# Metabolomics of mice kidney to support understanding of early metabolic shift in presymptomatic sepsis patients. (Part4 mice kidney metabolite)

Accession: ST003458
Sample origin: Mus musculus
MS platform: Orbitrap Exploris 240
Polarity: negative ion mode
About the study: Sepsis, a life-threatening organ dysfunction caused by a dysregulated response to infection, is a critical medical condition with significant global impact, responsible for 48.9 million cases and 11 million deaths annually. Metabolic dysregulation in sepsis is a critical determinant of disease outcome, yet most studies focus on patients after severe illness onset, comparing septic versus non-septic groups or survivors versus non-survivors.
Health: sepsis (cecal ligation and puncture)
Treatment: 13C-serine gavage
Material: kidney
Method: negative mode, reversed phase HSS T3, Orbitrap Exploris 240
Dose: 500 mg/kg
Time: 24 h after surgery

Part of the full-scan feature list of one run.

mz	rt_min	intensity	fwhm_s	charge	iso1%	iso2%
431.953	4.21	5.6e4	7	-	-	-
693.210	4.21	5.3e4	5	1	34	-
256.030	4.21	5.3e4	5	-	-	-
423.095	4.21	5.1e4	6	-	-	-
767.210	4.21	5.0e4	5	-	-	-
419.081	4.21	4.4e4	6	-	-	-
428.086	4.22	3.1e5	7	-	-	-
219.081	4.22	1.1e5	5	-	-	-
278.017	4.22	5.6e4	7	-	-	-
321.015	4.23	2.8e5	7	1	10	-
254.952	4.23	1.5e5	10	-	-	-
596.882	4.23	1.5e5	8	1	31	12
273.015	4.23	1.3e5	7	-	-	-
266.978	4.23	1.2e5	7	-	-	-
523.032	4.23	8.5e4	6	1	17	-
392.945	4.23	7.7e4	8	-	-	-
464.063	4.23	7.6e4	7	-	-	-
403.087	4.23	7.4e4	5	1	26	-
299.007	4.23	6.2e4	8	-	-	-
143.935	4.24	1.9e5	34	-	-	-
287.987	4.24	1.1e5	5	-	-	-
332.968	4.24	1.0e5	6	-	-	-
256.949	4.24	9.1e4	8	-	-	-
317.998	4.24	7.7e4	4	-	-	-
146.931	4.24	6.9e4	23	-	-	-
292.926	4.24	6.5e4	9	-	-	-
290.929	4.24	6.2e4	10	-	-	-
292.000	4.24	5.8e4	8	-	-	-
307.969	4.24	5.5e4	5	-	-	-
106.944	4.24	4.7e4	30	-	-	-
542.079	4.24	4.1e4	6	-	-	-
101.941	4.25	2.0e5	92	-	-	-
389.003	4.25	1.8e5	4	1	16	-
158.908	4.25	1.1e5	5	-	-	-
213.918	4.25	1.1e5	4	-	-	-
511.793	4.25	9.7e4	4	-	-	-
133.907	4.25	9.0e4	5	-	-	-
235.076	4.25	7.0e4	5	-	-	-
162.893	4.25	6.9e4	6	-	-	-
203.889	4.25	6.7e4	4	-	-	-
197.808	4.25	6.2e4	4	-	-	-
159.894	4.25	4.5e4	6	-	-	-
160.893	4.25	4.3e4	12	-	-	-
197.902	4.27	3.0e5	12	-	-	-
207.837	4.27	2.7e5	3	-	-	-
205.840	4.27	2.4e5	3	-	-	-
248.904	4.27	1.3e5	11	-	-	-
148.879	4.27	1.1e5	4	-	-	-
238.875	4.27	1.0e5	4	-	-	-
163.847	4.27	9.8e4	3	-	-	-
219.863	4.27	9.3e4	4	-	-	-
161.850	4.27	9.1e4	3	-	-	-
465.787	4.27	8.4e4	4	1	23	-
153.913	4.27	7.9e4	12	-	-	-
129.867	4.27	7.9e4	5	-	-	-
209.834	4.27	7.3e4	4	-	-	-
189.871	4.27	6.0e4	3	-	-	-
213.873	4.27	5.9e4	4	-	-	-
352.854	4.27	5.7e4	5	-	-	-
123.878	4.27	5.6e4	5	-	-	-
220.909	4.27	5.1e4	11	-	-	-
195.811	4.27	5.1e4	4	-	-	-
183.848	4.27	4.5e4	5	-	-	-
343.946	4.27	4.2e4	4	-	-	-
233.930	4.29	1.9e5	15	-	-	-
303.913	4.29	1.1e5	11	-	-	-
341.984	4.29	9.9e4	3	-	-	-
275.919	4.29	8.5e4	10	-	-	-
352.013	4.29	7.2e4	4	-	-	-
362.042	4.29	7.0e4	4	-	-	-
343.981	4.29	4.8e4	4	-	-	-
187.109	4.29	4.5e4	3	-	-	-
239.903	4.30	1.5e5	11	-	-	-
264.945	4.30	1.2e5	3	-	-	-
360.062	4.30	1.0e5	3	-	-	-
315.930	4.30	8.5e4	3	-	-	-
365.042	4.30	7.2e4	3	1	26	-
263.959	4.30	6.8e4	3	-	-	-
138.041	4.30	5.3e4	3	-	-	-
190.966	4.30	5.1e4	4	-	-	-
310.950	4.30	4.6e4	4	-	-	-
266.942	4.30	4.4e4	3	-	-	-
279.954	4.31	3.0e5	3	-	-	-
130.051	4.31	2.0e5	3	-	-	-
325.959	4.31	1.6e5	3	1	11	-
136.028	4.31	1.5e5	3	-	-	-
516.925	4.31	7.1e4	4	-	-	-
269.925	4.31	6.9e4	4	-	-	-
88.040	4.31	6.9e4	3	-	-	-
275.959	4.31	6.7e4	4	-	-	-
470.919	4.31	6.6e4	3	-	-	-
236.956	4.31	6.4e4	3	-	-	-
92.025	4.31	6.0e4	3	-	-	-
606.958	4.31	5.5e4	3	-	-	-
302.942	4.31	5.1e4	5	-	-	-
320.979	4.31	4.8e4	3	-	-	-
224.927	4.31	4.8e4	5	-	-	-
242.964	4.31	4.7e4	4	-	-	-
397.889	4.31	4.5e4	4	-	-	-
305.902	4.31	4.3e4	5	-	-	-
246.978	4.31	4.3e4	3	-	-	-
217.953	4.31	4.3e4	3	-	-	-
261.942	4.32	1.8e5	3	-	-	-
173.093	4.32	6.0e4	3	-	-	-
380.886	4.32	5.8e4	6	-	-	-
286.188	4.33	3.1e5	3	-	-	-
251.913	4.33	1.6e5	4	-	-	-
73.030	4.33	1.2e5	4	-	-	-
253.910	4.33	5.6e4	3	-	-	-
241.884	4.35	1.9e5	3	1	24	67
257.914	4.35	6.7e4	10	-	-	-
234.927	4.36	5.1e4	5	-	-	-
163.847	4.37	1.4e5	4	-	-	-
293.885	4.37	1.3e5	4	-	-	-
197.808	4.37	1.1e5	5	-	-	-
219.863	4.37	1.1e5	4	-	-	-
223.902	4.37	9.3e4	11	-	-	-
148.879	4.37	9.1e4	5	-	-	-
255.822	4.37	8.0e4	6	-	-	-
265.890	4.37	6.6e4	4	-	-	-
165.844	4.37	4.9e4	4	-	-	-
230.843	4.37	4.7e4	4	-	-	-
210.879	4.37	4.3e4	4	-	-	-
285.853	4.37	4.1e4	4	-	-	-
160.842	4.38	2.1e5	5	-	-	-
219.845	4.38	1.9e5	6	-	-	-
229.874	4.38	1.7e5	10	-	-	-
161.850	4.38	1.5e5	4	-	-	-
221.842	4.38	1.3e5	6	-	-	-
238.875	4.38	1.2e5	5	-	-	-
209.834	4.38	1.1e5	4	-	-	-
180.900	4.38	1.0e5	5	-	-	-
155.874	4.38	9.7e4	4	-	-	-
199.899	4.38	9.6e4	12	-	-	-
129.867	4.38	9.4e4	5	-	-	-
511.793	4.38	8.7e4	6	-	-	-
352.100	4.38	8.2e4	3	-	-	-
257.819	4.38	7.5e4	6	-	-	-
187.874	4.38	7.4e4	5	-	-	-
213.873	4.38	6.7e4	4	-	-	-
228.846	4.38	6.7e4	4	-	-	-
133.907	4.38	6.5e4	4	-	-	-
283.856	4.38	6.3e4	4	-	-	-
123.878	4.38	6.3e4	5	-	-	-
231.871	4.38	6.1e4	10	-	-	-
189.871	4.38	5.4e4	4	-	-	-
211.918	4.38	5.3e4	6	-	-	-
187.861	4.38	4.9e4	5	-	-	-
253.965	4.38	4.9e4	6	-	-	-
199.805	4.38	4.5e4	4	-	-	-
162.839	4.39	2.1e5	5	-	-	-
170.871	4.39	9.0e4	5	-	-	-
126.881	4.39	8.5e4	4	-	-	-
195.811	4.39	8.2e4	4	-	-	-
157.872	4.39	7.2e4	4	-	-	-
183.848	4.39	7.1e4	5	-	-	-
465.787	4.39	6.7e4	6	-	-	-
170.833	4.39	6.6e4	4	-	-	-
164.836	4.39	5.9e4	6	-	-	-
265.851	4.39	5.3e4	6	-	-	-
252.916	4.39	5.2e4	10	-	-	-
172.868	4.39	5.0e4	6	-	-	-
240.872	4.39	4.8e4	5	-	-	-
656.715	4.39	4.5e4	3	-	-	-
100.934	4.41	3.1e5	6	-	-	-
137.036	4.41	2.3e5	4	-	-	-
119.908	4.41	5.4e4	5	-	-	-
292.922	4.41	4.2e4	2	-	-	-
362.042	4.42	1.0e5	3	-	-	-
341.984	4.42	8.9e4	3	-	-	-
352.013	4.42	6.6e4	4	-	-	-
343.981	4.42	5.6e4	3	-	-	-
461.065	4.43	3.0e5	2	-	-	-
460.057	4.43	2.9e5	2	-	-	-
483.928	4.43	2.8e5	4	1	29	-
267.099	4.43	2.5e5	3	-	-	-
187.109	4.43	2.4e5	3	-	-	-
367.000	4.43	2.2e5	3	-	-	-
232.931	4.43	1.9e5	4	-	-	-
188.941	4.43	1.9e5	4	1	14	-
244.130	4.43	1.8e5	4	-	-	-
262.087	4.43	1.8e5	4	-	-	-
191.020	4.43	1.7e5	4	-	-	-
262.989	4.43	1.2e5	2	-	-	-
497.110	4.43	9.3e4	3	-	-	-
437.922	4.43	8.8e4	4	-	-	-
334.005	4.43	8.7e4	4	-	-	-
229.937	4.43	8.6e4	4	-	-	-
185.947	4.43	8.3e4	4	-	-	-
220.129	4.43	8.0e4	3	-	-	-
143.952	4.43	7.8e4	4	-	-	-
175.942	4.43	7.8e4	6	-	-	-
157.931	4.43	7.8e4	4	-	-	-
299.919	4.43	7.4e4	6	-	-	-
487.082	4.43	6.9e4	2	-	-	-
280.999	4.43	6.5e4	3	-	-	-
248.054	4.43	5.5e4	4	-	-	-
317.044	4.43	5.4e4	3	-	-	-
141.936	4.43	5.0e4	4	-	-	-
186.934	4.43	4.6e4	4	-	-	-
